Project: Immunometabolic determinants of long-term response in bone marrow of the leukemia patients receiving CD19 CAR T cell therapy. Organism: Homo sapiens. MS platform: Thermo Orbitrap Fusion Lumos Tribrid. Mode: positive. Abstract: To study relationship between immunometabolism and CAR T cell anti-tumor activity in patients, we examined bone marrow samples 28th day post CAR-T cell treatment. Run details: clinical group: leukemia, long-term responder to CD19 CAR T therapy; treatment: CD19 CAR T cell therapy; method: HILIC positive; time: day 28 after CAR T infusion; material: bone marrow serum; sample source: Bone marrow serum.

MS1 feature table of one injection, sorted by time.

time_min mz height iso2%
4.57 116.1069 9.4e5 -
4.57 253.0206 4.3e5 -
4.57 394.3527 1.7e5 -
4.58 350.1576 3.3e5 -
4.58 264.1741 2.7e5 -
4.58 156.1383 2.3e5 -
4.58 210.0091 1.9e5 -
4.58 191.0703 1.9e5 -
4.58 296.1317 1.6e5 -
4.59 266.1387 1.1e6 -
4.59 81.0447 9.1e5 -
4.59 102.1277 8.9e5 -
4.59 253.1046 5.3e5 -
4.59 578.2542 4.8e5 -
4.59 147.0553 4.4e5 -
4.59 289.2569 2.9e5 -
4.59 585.2703 2.0e5 -
4.60 178.2870 6.3e5 -
4.60 234.0432 2.7e5 -
4.60 408.3685 1.7e5 -
4.60 379.1745 1.7e5 -
4.60 337.1427 1.6e5 -
4.61 286.0978 1.9e5 -
4.61 491.2833 1.9e5 -
4.61 283.0787 1.6e5 -
4.62 209.1536 3.8e5 -
4.62 258.1086 3.4e5 -
4.62 95.0855 3.0e5 -
4.62 250.0253 2.5e5 -
4.62 276.1957 2.4e5 -
4.62 212.1645 2.2e5 -
4.63 108.0556 1.6e6 -
4.63 228.1959 1.1e6 -
4.63 97.0760 8.5e5 -
4.63 336.3261 2.3e5 -
4.63 468.3893 1.7e5 -
4.64 308.2798 3.6e5 -
4.64 210.1602 3.1e5 -
4.65 229.0038 9.8e5 -
4.65 178.2903 6.3e5 -
